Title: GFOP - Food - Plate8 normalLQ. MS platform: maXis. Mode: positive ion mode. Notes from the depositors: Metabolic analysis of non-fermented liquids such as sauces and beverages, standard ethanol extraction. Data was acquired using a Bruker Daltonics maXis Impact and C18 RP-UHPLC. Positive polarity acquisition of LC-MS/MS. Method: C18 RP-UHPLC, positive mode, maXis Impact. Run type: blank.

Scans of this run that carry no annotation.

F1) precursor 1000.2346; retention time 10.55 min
x = 997.6908 intensity = 2
x = 997.1880 intensity = 3
x = 996.6864 intensity = 4
x = 351.2897 intensity = 2
x = 309.2749 intensity = 7
x = 308.2664 intensity = 22
x = 307.2632 intensity = 100
x = 289.2520 intensity = 2
x = 263.2378 intensity = 8
x = 245.2262 intensity = 6
x = 195.1231 intensity = 2
x = 177.1118 intensity = 7
x = 133.0864 intensity = 11
x = 89.0606 intensity = 3

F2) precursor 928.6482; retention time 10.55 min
x = 928.6444 intensity = 20
x = 922.5275 intensity = 3
x = 921.5201 intensity = 4
x = 351.2899 intensity = 3
x = 311.2933 intensity = 2
x = 309.2759 intensity = 5
x = 308.2665 intensity = 23
x = 307.2631 intensity = 100
x = 263.2376 intensity = 9
x = 245.2260 intensity = 4
x = 177.1124 intensity = 7
x = 133.0860 intensity = 14
x = 95.0864 intensity = 2
x = 89.0604 intensity = 4

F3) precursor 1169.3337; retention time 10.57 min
x = 1166.3169 intensity = 7
x = 1165.8153 intensity = 13
x = 1165.3162 intensity = 9
x = 351.2891 intensity = 4
x = 309.2748 intensity = 5
x = 308.2664 intensity = 22
x = 307.2632 intensity = 100
x = 289.2537 intensity = 3
x = 263.2367 intensity = 9
x = 245.2267 intensity = 5
x = 195.1229 intensity = 3
x = 177.1119 intensity = 7
x = 133.0861 intensity = 13
x = 89.0606 intensity = 5

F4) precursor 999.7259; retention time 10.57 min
x = 997.6894 intensity = 4
x = 997.1906 intensity = 3
x = 996.6868 intensity = 3
x = 351.2895 intensity = 2
x = 309.2758 intensity = 6
x = 308.2663 intensity = 22
x = 307.2632 intensity = 100
x = 283.1771 intensity = 2
x = 264.2366 intensity = 2
x = 263.2373 intensity = 9
x = 245.2272 intensity = 5
x = 177.1116 intensity = 5
x = 133.0856 intensity = 11
x = 89.0605 intensity = 3

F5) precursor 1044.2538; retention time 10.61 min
x = 1042.2316 intensity = 2
x = 1041.7211 intensity = 2
x = 1041.2109 intensity = 3
x = 1040.7211 intensity = 4
x = 351.2896 intensity = 2
x = 309.2754 intensity = 6
x = 308.2664 intensity = 22
x = 307.2630 intensity = 100
x = 263.2368 intensity = 9
x = 245.2268 intensity = 5
x = 195.1231 intensity = 4
x = 177.1123 intensity = 6
x = 133.0861 intensity = 12
x = 89.0609 intensity = 3

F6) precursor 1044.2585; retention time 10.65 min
x = 1041.7136 intensity = 3
x = 1041.2133 intensity = 4
x = 1040.7172 intensity = 3
x = 351.2875 intensity = 3
x = 309.2745 intensity = 7
x = 308.2668 intensity = 21
x = 307.2633 intensity = 100
x = 263.2374 intensity = 10
x = 245.2271 intensity = 6
x = 239.1470 intensity = 2
x = 195.1227 intensity = 3
x = 177.1127 intensity = 6
x = 133.0864 intensity = 11
x = 89.0603 intensity = 4

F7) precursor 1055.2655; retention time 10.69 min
x = 1055.2498 intensity = 19
x = 1053.7203 intensity = 6
x = 351.2917 intensity = 3
x = 311.2937 intensity = 2
x = 309.2761 intensity = 6
x = 308.2675 intensity = 21
x = 307.2630 intensity = 100
x = 289.2534 intensity = 2
x = 264.2387 intensity = 2
x = 263.2371 intensity = 9
x = 245.2265 intensity = 6
x = 177.1120 intensity = 5
x = 133.0863 intensity = 10
x = 89.0608 intensity = 3

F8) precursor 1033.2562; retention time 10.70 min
x = 1031.7067 intensity = 7
x = 351.2903 intensity = 3
x = 311.2935 intensity = 3
x = 309.2766 intensity = 6
x = 308.2672 intensity = 24
x = 307.2631 intensity = 100
x = 289.2535 intensity = 3
x = 264.2407 intensity = 2
x = 263.2369 intensity = 9
x = 245.2264 intensity = 5
x = 195.1243 intensity = 2
x = 177.1112 intensity = 6
x = 133.0862 intensity = 12
x = 89.0608 intensity = 5

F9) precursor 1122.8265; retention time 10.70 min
x = 1121.2880 intensity = 10
x = 1120.7838 intensity = 10
x = 1120.2573 intensity = 3
x = 1119.7600 intensity = 3
x = 351.2894 intensity = 3
x = 333.2787 intensity = 2
x = 309.2741 intensity = 5
x = 308.2662 intensity = 23
x = 307.2632 intensity = 100
x = 263.2372 intensity = 11
x = 245.2268 intensity = 6
x = 177.1119 intensity = 6
x = 133.0859 intensity = 10
x = 89.0608 intensity = 3

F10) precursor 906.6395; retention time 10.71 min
x = 906.6308 intensity = 25
x = 878.5061 intensity = 3
x = 877.4999 intensity = 5
x = 309.2750 intensity = 6
x = 308.2668 intensity = 22
x = 307.2629 intensity = 100
x = 283.2647 intensity = 2
x = 263.2375 intensity = 10
x = 245.2263 intensity = 5
x = 195.1228 intensity = 3
x = 177.1123 intensity = 7
x = 165.0914 intensity = 5
x = 133.0866 intensity = 14
x = 89.0604 intensity = 3

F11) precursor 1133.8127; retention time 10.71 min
x = 351.2889 intensity = 4
x = 333.2809 intensity = 3
x = 309.2748 intensity = 4
x = 308.2668 intensity = 21
x = 307.2634 intensity = 100
x = 289.2522 intensity = 3
x = 283.1750 intensity = 2
x = 263.2368 intensity = 10
x = 245.2267 intensity = 5
x = 239.1482 intensity = 2
x = 195.1223 intensity = 2
x = 177.1122 intensity = 9
x = 133.0862 intensity = 14
x = 89.0605 intensity = 3

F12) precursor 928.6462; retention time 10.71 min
x = 928.6458 intensity = 18
x = 921.5263 intensity = 5
x = 351.2915 intensity = 3
x = 311.2950 intensity = 3
x = 309.2770 intensity = 6
x = 308.2663 intensity = 21
x = 307.2632 intensity = 100
x = 263.2373 intensity = 8
x = 245.2267 intensity = 5
x = 239.1506 intensity = 3
x = 177.1131 intensity = 8
x = 133.0856 intensity = 12
x = 95.0862 intensity = 3
x = 89.0614 intensity = 4
